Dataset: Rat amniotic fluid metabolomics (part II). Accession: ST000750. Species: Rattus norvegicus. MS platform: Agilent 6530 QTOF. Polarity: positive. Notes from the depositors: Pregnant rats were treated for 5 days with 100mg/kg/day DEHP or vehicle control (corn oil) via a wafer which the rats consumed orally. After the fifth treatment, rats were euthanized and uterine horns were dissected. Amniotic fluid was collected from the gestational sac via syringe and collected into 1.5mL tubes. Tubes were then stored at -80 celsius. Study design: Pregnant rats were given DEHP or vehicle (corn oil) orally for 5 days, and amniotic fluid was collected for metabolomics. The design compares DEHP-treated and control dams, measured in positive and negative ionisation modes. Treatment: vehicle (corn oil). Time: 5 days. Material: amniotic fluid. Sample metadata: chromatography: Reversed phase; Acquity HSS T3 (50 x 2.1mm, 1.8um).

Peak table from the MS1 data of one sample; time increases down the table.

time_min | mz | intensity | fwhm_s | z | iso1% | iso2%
22.29 | 331.227 | 2.1e3 | 3 | - | - | -
22.29 | 300.639 | 1.9e3 | 4 | - | - | -
22.30 | 293.162 | 9.4e3 | 5 | - | - | -
22.30 | 299.258 | 6.7e3 | 5 | 1 | 30 | -
22.30 | 504.309 | 6.1e3 | 4 | - | - | -
22.30 | 271.633 | 4.4e3 | 4 | - | - | -
22.30 | 184.111 | 2.5e3 | 5 | - | - | -
22.31 | 403.243 | 2.7e3 | 3 | - | - | -
22.31 | 291.166 | 2.2e3 | 2 | - | - | -
22.31 | 86.959 | 1.9e3 | 147 | - | - | -
22.32 | 337.266 | 9.4e3 | 6 | - | - | -
22.32 | 505.304 | 8.5e3 | 3 | 1 | 29 | -
22.32 | 411.287 | 5.4e3 | 3 | - | - | -
22.32 | 338.260 | 2.3e3 | 3 | - | - | -
22.32 | 227.145 | 2.0e3 | 4 | - | - | -
22.33 | 392.299 | 2.9e3 | 3 | - | - | -
22.33 | 393.305 | 2.9e3 | 3 | - | - | -
22.33 | 368.261 | 2.1e3 | 6 | - | - | -
22.33 | 571.358 | 6.8e3 | 3 | - | - | -
22.33 | 414.431 | 5.7e3 | 3 | - | - | -
22.33 | 394.278 | 4.1e3 | 3 | - | - | -
22.33 | 185.109 | 3.9e3 | 17 | - | - | -
22.33 | 408.340 | 2.8e3 | 4 | - | - | -
22.33 | 269.243 | 2.8e3 | 6 | - | - | -
22.33 | 654.311 | 2.0e3 | 2 | - | - | -
22.34 | 352.317 | 9.4e3 | 5 | - | - | -
22.34 | 323.253 | 8.6e3 | 18 | 1 | 22 | -
22.34 | 259.205 | 3.8e3 | 3 | - | - | -
22.34 | 223.146 | 2.4e3 | 3 | - | - | -
22.34 | 305.020 | 2.0e3 | 20 | - | - | -
22.35 | 336.258 | 4.7e3 | 5 | - | - | -
22.35 | 364.317 | 3.4e3 | 2 | - | - | -
22.35 | 216.150 | 3.1e3 | 3 | - | - | -
22.35 | 291.228 | 3.1e3 | 7 | - | - | -
22.35 | 379.229 | 2.9e3 | 5 | - | - | -
22.35 | 491.294 | 2.8e3 | 4 | - | - | -
22.35 | 156.986 | 2.1e3 | 9 | - | - | -
22.35 | 112.988 | 2.0e3 | 8 | - | - | -
22.36 | 333.242 | 9.1e3 | 3 | - | - | -
22.36 | 311.253 | 4.2e3 | 6 | - | - | -
22.36 | 535.321 | 2.8e3 | 4 | - | - | -
22.37 | 301.638 | 5.5e3 | 4 | 2 | 46 | -
22.37 | 572.366 | 4.2e3 | 2 | - | - | -
22.37 | 293.656 | 3.0e3 | 8 | - | - | -
22.37 | 630.314 | 2.9e3 | 4 | - | - | -
22.37 | 628.292 | 2.8e3 | 4 | - | - | -
22.37 | 580.300 | 2.7e3 | 5 | - | - | -
22.37 | 331.617 | 2.6e3 | 3 | - | - | -
22.37 | 528.819 | 2.3e3 | 4 | - | - | -
22.37 | 512.414 | 2.2e3 | 4 | - | - | -
22.37 | 439.270 | 1.9e3 | 5 | - | - | -
22.38 | 322.632 | 1.1e4 | 4 | 2 | 38 | -
22.38 | 802.001 | 7.3e3 | 3 | 2 | 82 | -
22.38 | 530.323 | 7.0e3 | 4 | - | - | -
22.38 | 309.632 | 5.3e3 | 5 | - | - | -
22.38 | 272.665 | 4.3e3 | 4 | - | - | -
22.38 | 288.142 | 3.9e3 | 4 | - | - | -
22.38 | 543.324 | 3.3e3 | 4 | - | - | -
22.38 | 549.325 | 3.0e3 | 3 | - | - | -
22.38 | 562.811 | 2.2e3 | 3 | - | - | -
22.38 | 598.281 | 2.2e3 | 4 | - | - | -
22.38 | 552.317 | 1.2e4 | 3 | 2 | 47 | -
22.38 | 612.325 | 1.1e4 | 4 | 1 | 37 | -
22.38 | 602.296 | 9.8e3 | 3 | 1 | 41 | -
22.38 | 560.310 | 9.3e3 | 3 | - | - | -
22.38 | 607.309 | 7.6e3 | 3 | - | - | -
22.38 | 373.870 | 7.2e3 | 3 | 3 | 65 | -
22.38 | 282.651 | 7.1e3 | 3 | - | - | -
22.38 | 446.791 | 6.6e3 | 5 | 2 | 61 | -
22.38 | 550.816 | 5.5e3 | 3 | - | - | -
22.38 | 453.798 | 5.3e3 | 4 | - | - | -
22.38 | 596.286 | 4.7e3 | 2 | - | - | -
22.38 | 521.315 | 4.0e3 | 3 | - | - | -
22.38 | 532.325 | 3.9e3 | 2 | - | - | -
22.38 | 551.814 | 3.8e3 | 2 | - | - | -
22.38 | 583.305 | 3.7e3 | 3 | 2 | 68 | -
22.38 | 617.276 | 3.3e3 | 3 | - | - | -
22.38 | 624.283 | 3.3e3 | 3 | - | - | -
22.38 | 547.652 | 3.2e3 | 2 | 3 | 83 | -
22.38 | 556.440 | 2.3e3 | 3 | - | - | -
22.38 | 533.338 | 2.2e3 | 3 | - | - | -
22.38 | 570.804 | 2.0e3 | 2 | - | - | -
22.39 | 502.292 | 1.2e4 | 3 | 1 | 31 | -
22.39 | 649.449 | 1.1e4 | 3 | 1 | 40 | -
22.39 | 482.326 | 2.8e3 | 3 | - | - | -
22.40 | 693.474 | 7.7e3 | 3 | 1 | 42 | -
22.40 | 737.500 | 4.8e3 | 3 | 1 | 50 | -
22.40 | 315.168 | 2.1e3 | 4 | - | - | -
22.41 | 280.263 | 9.6e3 | 8 | - | - | -
22.41 | 277.214 | 5.6e3 | 3 | - | - | -
22.41 | 339.243 | 4.3e3 | 8 | - | - | -
22.41 | 424.273 | 3.7e3 | 5 | - | - | -
22.41 | 781.525 | 3.3e3 | 3 | - | - | -
22.41 | 443.312 | 2.0e3 | 4 | - | - | -
22.42 | 416.772 | 4.4e3 | 3 | - | - | -
22.42 | 468.299 | 3.1e3 | 5 | - | - | -
22.42 | 471.304 | 2.8e3 | 3 | - | - | -
22.42 | 159.610 | 2.5e3 | 7 | - | - | -
22.42 | 336.253 | 2.4e3 | 4 | - | - | -
22.43 | 618.354 | 7.3e3 | 3 | 1 | 36 | -
22.43 | 176.612 | 7.2e3 | 3 | - | - | -
22.43 | 317.663 | 6.6e3 | 3 | - | - | -
22.43 | 303.245 | 5.8e3 | 3 | - | - | -
22.43 | 311.193 | 5.8e3 | 3 | - | - | -
22.43 | 383.255 | 3.0e3 | 3 | - | - | -
22.43 | 468.305 | 2.8e3 | 4 | - | - | -
22.43 | 156.099 | 2.3e3 | 3 | - | - | -
22.43 | 539.397 | 4.0e3 | 2 | - | - | -
22.43 | 413.735 | 4.0e3 | 3 | - | - | -
22.43 | 354.201 | 3.6e3 | 4 | - | - | -
22.43 | 183.576 | 3.3e3 | 4 | - | - | -
22.43 | 312.187 | 3.3e3 | 3 | - | - | -
22.43 | 597.360 | 2.8e3 | 6 | - | - | -
22.43 | 329.243 | 2.6e3 | 4 | - | - | -
22.43 | 395.256 | 2.6e3 | 4 | - | - | -
22.43 | 394.760 | 2.5e3 | 5 | - | - | -
22.43 | 334.243 | 2.3e3 | 4 | - | - | -
22.43 | 489.344 | 2.0e3 | 3 | - | - | -
22.43 | 196.575 | 1.9e3 | 6 | - | - | -
22.44 | 365.195 | 1.1e4 | 4 | 1 | 31 | -
22.44 | 324.162 | 9.2e3 | 3 | - | - | -
22.44 | 469.313 | 9.1e3 | 3 | 1 | 31 | -
22.44 | 273.181 | 8.3e3 | 2 | - | - | -
22.44 | 175.113 | 7.8e3 | 4 | 2 | 26 | -
22.44 | 328.161 | 7.3e3 | 4 | - | - | -
22.44 | 299.188 | 5.9e3 | 4 | - | - | -
22.44 | 415.282 | 3.7e3 | 8 | - | - | -
22.44 | 579.335 | 3.5e3 | 3 | - | - | -
22.44 | 429.309 | 3.0e3 | 10 | - | - | -
22.44 | 292.216 | 2.2e3 | 3 | - | - | -
22.44 | 503.326 | 2.2e3 | 4 | - | - | -
22.44 | 487.343 | 2.1e3 | 11 | - | - | -
22.44 | 271.158 | 2.0e3 | 3 | - | - | -
22.44 | 291.225 | 2.0e3 | 8 | - | - | -
22.45 | 324.242 | 4.1e3 | 6 | - | - | -
22.45 | 460.282 | 4.0e3 | 3 | - | - | -
22.45 | 502.327 | 3.7e3 | 3 | - | - | -
22.45 | 369.345 | 3.4e3 | 4 | - | - | -
22.45 | 375.299 | 2.8e3 | 4 | - | - | -
22.45 | 183.579 | 2.6e3 | 3 | - | - | -
22.45 | 397.125 | 2.3e3 | 4 | - | - | -
22.45 | 438.741 | 2.1e3 | 2 | - | - | -
22.46 | 209.120 | 1.0e4 | 3 | 2 | 25 | -
22.46 | 426.276 | 6.7e3 | 2 | - | - | -
22.46 | 439.290 | 5.6e3 | 4 | - | - | -
22.46 | 552.311 | 5.0e3 | 3 | - | - | -
22.46 | 314.648 | 3.0e3 | 2 | - | - | -
22.46 | 284.291 | 2.9e3 | 3 | - | - | -
22.46 | 582.539 | 1.9e3 | 4 | - | - | -
22.47 | 197.120 | 9.7e3 | 3 | - | - | -
22.47 | 532.340 | 6.4e3 | 3 | - | - | -
22.47 | 383.259 | 3.5e3 | 3 | - | - | -
22.47 | 330.246 | 2.8e3 | 7 | - | - | -
22.47 | 380.264 | 2.4e3 | 3 | - | - | -
22.48 | 510.357 | 6.7e3 | 3 | 1 | 43 | -
22.48 | 274.655 | 6.5e3 | 4 | - | - | -
22.48 | 533.363 | 2.4e3 | 10 | - | - | -
22.48 | 275.162 | 2.4e3 | 3 | - | - | -
22.48 | 479.343 | 2.2e3 | 3 | - | - | -
22.48 | 303.238 | 6.8e3 | 5 | - | - | -
22.48 | 168.122 | 4.2e3 | 3 | 2 | 34 | -
22.48 | 319.227 | 3.4e3 | 9 | - | - | -
22.48 | 340.218 | 3.3e3 | 5 | - | - | -
22.48 | 494.568 | 2.8e3 | 3 | - | - | -
22.48 | 608.561 | 2.3e3 | 4 | - | - | -
22.48 | 169.993 | 2.2e3 | 9 | - | - | -
22.48 | 161.110 | 2.0e3 | 18 | - | - | -
22.49 | 341.186 | 8.0e3 | 3 | 1 | 24 | -
22.49 | 679.420 | 5.8e3 | 3 | 1 | 47 | -
22.49 | 171.096 | 3.2e3 | 4 | - | - | -
22.49 | 413.282 | 2.6e3 | 4 | - | - | -
22.49 | 636.423 | 2.1e3 | 5 | - | - | -
22.49 | 324.250 | 1.9e3 | 4 | - | - | -
22.50 | 333.242 | 9.9e3 | 3 | - | - | -
22.50 | 142.030 | 2.6e3 | 14 | - | - | -
22.50 | 440.307 | 2.3e3 | 4 | - | - | -
22.50 | 318.188 | 2.3e3 | 5 | - | - | -
22.50 | 412.294 | 2.2e3 | 3 | - | - | -
22.50 | 325.235 | 2.2e3 | 4 | - | - | -
22.50 | 353.703 | 2.0e3 | 4 | - | - | -
22.51 | 317.180 | 1.1e4 | 3 | - | - | -
22.51 | 504.343 | 8.7e3 | 3 | 1 | 37 | 19
22.51 | 335.152 | 4.7e3 | 4 | - | - | -
22.51 | 214.142 | 4.1e3 | 16 | - | - | -
22.51 | 159.093 | 3.5e3 | 3 | - | - | -
22.51 | 227.143 | 3.1e3 | 5 | - | - | -
22.51 | 481.356 | 3.0e3 | 4 | - | - | -
22.51 | 566.318 | 2.1e3 | 3 | - | - | -
22.51 | 392.311 | 2.1e3 | 5 | - | - | -
22.51 | 203.053 | 2.0e3 | 27 | - | - | -
22.52 | 354.409 | 1.1e4 | 3 | - | - | -
22.52 | 293.663 | 7.3e3 | 3 | - | - | -
22.52 | 283.263 | 6.4e3 | 5 | - | - | -
22.52 | 185.111 | 6.2e3 | 9 | - | - | -
22.52 | 127.981 | 5.8e3 | 17 | - | - | -
22.52 | 548.370 | 5.2e3 | 5 | - | - | -
22.52 | 176.953 | 4.4e3 | 22 | - | - | -
22.52 | 570.354 | 3.8e3 | 4 | 1 | 38 | -
22.52 | 349.266 | 3.1e3 | 3 | - | - | -
22.52 | 181.623 | 2.8e3 | 7 | - | - | -
22.52 | 549.363 | 2.4e3 | 4 | - | - | -
22.52 | 92.474 | 2.1e3 | 12 | - | - | -
22.52 | 501.330 | 2.0e3 | 6 | - | - | -
22.53 | 376.318 | 1.1e4 | 3 | - | - | -
22.53 | 144.977 | 4.7e3 | 21 | - | - | -
22.53 | 538.517 | 2.8e3 | 3 | - | - | -
22.53 | 352.696 | 2.8e3 | 4 | - | - | -
22.53 | 687.549 | 2.3e3 | 11 | - | - | -
22.53 | 214.918 | 4.1e3 | 13 | - | - | -
22.53 | 371.246 | 3.3e3 | 7 | - | - | -
22.53 | 211.933 | 2.2e3 | 23 | - | - | -
22.54 | 186.119 | 5.5e3 | 16 | - | - | -
22.54 | 188.918 | 3.4e3 | 13 | - | - | -
22.54 | 486.301 | 2.5e3 | 3 | - | - | -
22.54 | 413.273 | 2.5e3 | 6 | - | - | -
22.54 | 229.945 | 1.9e3 | 11 | - | - | -
22.55 | 206.632 | 1.2e4 | 16 | - | - | -
22.55 | 464.314 | 9.8e3 | 3 | - | - | -
22.55 | 251.634 | 6.8e3 | 3 | - | - | -
22.55 | 348.286 | 5.4e3 | 3 | - | - | -
22.55 | 307.257 | 4.8e3 | 5 | - | - | -
22.55 | 427.389 | 3.6e3 | 3 | - | - | -
22.55 | 417.269 | 2.9e3 | 3 | - | - | -
22.55 | 227.145 | 2.8e3 | 9 | - | - | -
22.55 | 507.333 | 2.0e3 | 11 | - | - | -
22.55 | 191.022 | 1.9e3 | 30 | - | - | -
22.56 | 610.577 | 8.4e3 | 4 | 1 | 51 | -
22.56 | 449.369 | 6.4e3 | 2 | - | - | -
22.56 | 290.648 | 2.5e3 | 2 | - | - | -
22.57 | 360.710 | 1.1e4 | 5 | 2 | 57 | -
22.57 | 704.444 | 7.6e3 | 5 | 1 | 41 | -
22.57 | 672.424 | 5.7e3 | 4 | 1 | 46 | -
22.57 | 311.158 | 5.5e3 | 4 | - | - | -
22.57 | 427.284 | 4.6e3 | 3 | - | - | -
22.57 | 295.200 | 3.0e3 | 3 | - | - | -
22.57 | 167.608 | 2.6e3 | 3 | - | - | -
22.57 | 208.140 | 2.5e3 | 3 | - | - | -
22.58 | 650.440 | 1.0e4 | 4 | 1 | 36 | -
22.58 | 704.450 | 6.4e3 | 4 | 1 | 48 | -
22.58 | 344.696 | 3.7e3 | 5 | - | - | -
22.58 | 549.338 | 3.7e3 | 2 | - | - | -
22.58 | 230.154 | 3.0e3 | 3 | - | - | -
22.58 | 345.203 | 2.5e3 | 6 | - | - | -
22.58 | 515.348 | 2.2e3 | 5 | - | - | -
22.58 | 493.375 | 2.1e3 | 3 | - | - | -
22.58 | 517.369 | 2.0e3 | 8 | - | - | -
22.58 | 636.592 | 1.2e4 | 4 | 1 | 49 | -
22.58 | 522.597 | 6.9e3 | 4 | 1 | 42 | -
22.58 | 593.362 | 3.3e3 | 4 | - | - | -
22.58 | 57.071 | 2.3e3 | 13 | - | - | -
22.58 | 570.452 | 2.1e3 | 3 | - | - | -
22.58 | 397.256 | 1.9e3 | 3 | - | - | -
22.59 | 273.666 | 1.1e4 | 3 | - | - | -
22.59 | 381.216 | 1.0e4 | 3 | - | - | -
22.59 | 281.179 | 9.3e3 | 6 | - | - | -
22.59 | 357.243 | 9.3e3 | 5 | - | - | -
22.59 | 751.516 | 7.9e3 | 3 | 1 | 42 | -
22.59 | 431.281 | 6.4e3 | 3 | 2 | 52 | -
22.59 | 409.269 | 6.0e3 | 3 | 2 | 44 | -
22.59 | 340.205 | 5.0e3 | 2 | - | - | -
22.59 | 387.255 | 4.7e3 | 3 | - | - | -
22.59 | 475.310 | 4.4e3 | 3 | - | - | -
22.59 | 616.573 | 4.4e3 | 3 | - | - | -
22.59 | 497.333 | 4.3e3 | 3 | - | - | -
22.59 | 418.241 | 3.5e3 | 3 | - | - | -
22.59 | 161.608 | 3.3e3 | 7 | - | - | -
22.59 | 440.259 | 3.2e3 | 3 | - | - | -
22.59 | 362.232 | 2.6e3 | 4 | - | - | -
22.59 | 358.240 | 2.4e3 | 8 | - | - | -
22.59 | 297.253 | 2.0e3 | 5 | - | - | -
22.59 | 437.300 | 1.9e3 | 5 | - | - | -
22.60 | 707.488 | 1.1e4 | 4 | 1 | 46 | -
22.60 | 508.375 | 1.1e4 | 3 | - | - | -
22.60 | 415.244 | 7.5e3 | 2 | - | - | -
22.60 | 598.387 | 7.2e3 | 3 | 1 | 41 | -
22.60 | 530.356 | 6.0e3 | 4 | - | - | -
22.60 | 205.632 | 5.9e3 | 3 | - | - | -
22.60 | 369.350 | 4.3e3 | 8 | - | - | -
22.60 | 556.339 | 3.2e3 | 3 | - | - | -
22.60 | 839.567 | 2.4e3 | 2 | - | - | -
22.60 | 95.086 | 2.3e3 | 3 | - | - | -
22.60 | 541.351 | 2.2e3 | 4 | - | - | -
22.60 | 535.384 | 2.2e3 | 4 | - | - | -
22.60 | 563.547 | 2.0e3 | 4 | - | - | -
22.61 | 181.130 | 1.0e4 | 5 | 2 | 24 | -
22.61 | 403.282 | 7.1e3 | 4 | - | - | -
22.61 | 662.607 | 6.8e3 | 3 | - | - | -
22.61 | 333.246 | 5.2e3 | 3 | - | - | -
22.61 | 169.989 | 2.7e3 | 7 | - | - | -
22.61 | 97.969 | 2.6e3 | 6 | - | - | -
22.61 | 638.398 | 2.5e3 | 4 | - | - | -
22.61 | 285.219 | 2.2e3 | 3 | - | - | -
22.61 | 326.754 | 2.0e3 | 3 | - | - | -
22.62 | 182.980 | 5.0e3 | 6 | - | - | -
22.62 | 309.216 | 4.3e3 | 5 | - | - | -
22.62 | 320.238 | 4.3e3 | 5 | - | - | -
22.62 | 327.338 | 3.2e3 | 5 | - | - | -
22.62 | 198.127 | 1.9e3 | 2 | - | - | -
22.63 | 306.263 | 5.4e3 | 4 | - | - | -
22.63 | 127.977 | 4.9e3 | 6 | - | - | -
22.63 | 559.390 | 3.5e3 | 10 | - | - | -
22.63 | 573.328 | 3.4e3 | 4 | - | - | -
22.63 | 392.294 | 1.9e3 | 3 | - | - | -
22.63 | 138.972 | 2.0e3 | 22 | - | - | -
22.64 | 311.166 | 1.2e4 | 3 | 2 | 39 | -
22.64 | 323.640 | 8.0e3 | 3 | - | - | -
22.64 | 422.298 | 7.4e3 | 3 | 2 | 63 | -
22.64 | 382.218 | 3.2e3 | 4 | - | - | -
22.65 | 104.107 | 1.2e4 | 3 | - | - | -
22.65 | 638.608 | 1.1e4 | 4 | 1 | 48 | 14
22.65 | 614.342 | 7.9e3 | 2 | - | - | -
22.65 | 604.313 | 7.8e3 | 3 | - | - | -
22.65 | 291.648 | 7.6e3 | 3 | - | - | -
22.65 | 454.808 | 6.5e3 | 3 | 2 | 82 | -
22.65 | 312.162 | 5.1e3 | 3 | 2 | 36 | -
22.65 | 554.336 | 5.1e3 | 2 | - | - | -
22.65 | 289.649 | 4.7e3 | 3 | - | - | -
22.65 | 448.299 | 4.2e3 | 4 | - | - | -
22.65 | 598.296 | 4.1e3 | 4 | - | - | -
22.65 | 626.302 | 3.8e3 | 2 | - | - | -
22.65 | 805.528 | 3.5e3 | 2 | - | - | -
22.65 | 730.468 | 3.0e3 | 4 | 1 | 46 | -
22.65 | 310.645 | 2.8e3 | 2 | - | - | -
22.65 | 551.345 | 1.9e3 | 7 | - | - | -
22.66 | 896.575 | 7.4e3 | 2 | 1 | 54 | -
22.66 | 676.425 | 6.9e3 | 2 | - | - | -
22.66 | 596.373 | 2.9e3 | 3 | - | - | -
22.66 | 532.343 | 1.9e3 | 3 | - | - | -
22.67 | 628.877 | 1.0e4 | 2 | - | - | -
22.67 | 890.558 | 7.9e3 | 3 | 1 | 59 | -
22.67 | 425.261 | 7.1e3 | 2 | - | - | -
22.67 | 622.405 | 4.1e3 | 3 | - | - | -
22.67 | 162.108 | 2.3e3 | 3 | - | - | -
22.67 | 147.111 | 1.9e3 | 10 | - | - | -
22.68 | 383.169 | 1.2e4 | 2 | - | - | -
22.68 | 311.235 | 7.4e3 | 3 | 1 | 30 | -
22.68 | 664.622 | 7.3e3 | 4 | 1 | 47 | 19
22.68 | 378.165 | 5.4e3 | 2 | - | - | -
22.68 | 346.274 | 4.6e3 | 3 | - | - | -
22.68 | 425.166 | 4.2e3 | 2 | - | - | -
22.68 | 690.465 | 4.1e3 | 4 | 1 | 48 | -
22.68 | 130.052 | 3.8e3 | 4 | - | - | -
22.68 | 285.115 | 3.3e3 | 3 | - | - | -
22.68 | 123.045 | 2.8e3 | 3 | - | - | -
22.68 | 347.269 | 2.4e3 | 5 | - | - | -
22.68 | 478.180 | 2.2e3 | 3 | - | - | -
22.68 | 129.045 | 2.2e3 | 6 | - | - | -
22.68 | 211.025 | 2.0e3 | 3 | - | - | -
22.68 | 636.449 | 2.0e3 | 7 | - | - | -
22.68 | 357.746 | 1.9e3 | 3 | - | - | -
22.68 | 667.447 | 1.9e3 | 3 | - | - | -
22.68 | 433.782 | 1.0e4 | 3 | 1 | 18 | -
22.68 | 365.266 | 7.2e3 | 10 | - | - | -
22.68 | 723.483 | 6.6e3 | 2 | - | - | -
22.68 | 350.238 | 5.7e3 | 4 | 2 | 38 | -
22.68 | 434.289 | 5.6e3 | 3 | - | - | -
22.68 | 185.108 | 5.1e3 | 3 | - | - | -
22.68 | 489.350 | 4.0e3 | 6 | - | - | -
22.68 | 459.809 | 3.5e3 | 2 | - | - | -
22.68 | 515.360 | 3.2e3 | 6 | - | - | -
22.68 | 514.361 | 3.1e3 | 2 | - | - | -
22.68 | 467.320 | 2.7e3 | 5 | - | - | -
22.68 | 487.336 | 2.4e3 | 5 | - | - | -
22.68 | 149.061 | 2.3e3 | 2 | - | - | -
22.68 | 221.151 | 2.3e3 | 3 | - | - | -
22.68 | 443.125 | 2.2e3 | 3 | - | - | -
22.68 | 136.059 | 2.2e3 | 6 | - | - | -
22.69 | 561.412 | 6.0e3 | 4 | - | - | -
22.69 | 327.226 | 5.3e3 | 3 | - | - | -
22.69 | 359.168 | 5.1e3 | 3 | - | - | -
22.69 | 502.338 | 3.6e3 | 3 | - | - | -
22.69 | 441.264 | 3.6e3 | 3 | - | - | -
22.69 | 400.176 | 3.1e3 | 3 | - | - | -
22.69 | 517.377 | 2.8e3 | 3 | - | - | -
22.69 | 347.189 | 2.2e3 | 2 | - | - | -
22.69 | 458.346 | 2.0e3 | 3 | - | - | -
22.69 | 198.630 | 2.0e3 | 3 | - | - | -
22.70 | 345.233 | 3.9e3 | 4 | - | - | -
22.70 | 421.784 | 3.4e3 | 2 | - | - | -
22.70 | 653.446 | 3.2e3 | 2 | - | - | -
22.70 | 669.424 | 2.7e3 | 3 | - | - | -
22.70 | 453.306 | 2.6e3 | 6 | - | - | -
22.71 | 180.614 | 9.5e3 | 3 | - | - | -
22.71 | 599.434 | 8.2e3 | 2 | - | - | -
22.71 | 455.315 | 8.0e3 | 3 | 1 | 31 | -
22.71 | 360.222 | 6.3e3 | 2 | - | - | -
22.71 | 183.620 | 5.7e3 | 3 | - | - | -
22.71 | 363.285 | 5.6e3 | 4 | - | - | -
22.71 | 281.245 | 5.3e3 | 5 | - | - | -
22.71 | 497.347 | 3.7e3 | 4 | - | - | -
22.71 | 160.611 | 3.6e3 | 3 | - | - | -
22.71 | 433.329 | 3.5e3 | 4 | - | - | -
22.71 | 181.120 | 3.0e3 | 5 | - | - | -
22.72 | 308.288 | 2.1e3 | 3 | - | - | -
22.72 | 234.151 | 2.1e3 | 4 | - | - | -
22.72 | 572.370 | 2.0e3 | 3 | - | - | -
22.72 | 128.984 | 2.0e3 | 5 | - | - | -
22.73 | 550.387 | 2.8e3 | 3 | - | - | -
22.73 | 691.493 | 2.5e3 | 4 | - | - | -
22.73 | 423.291 | 2.3e3 | 5 | - | - | -
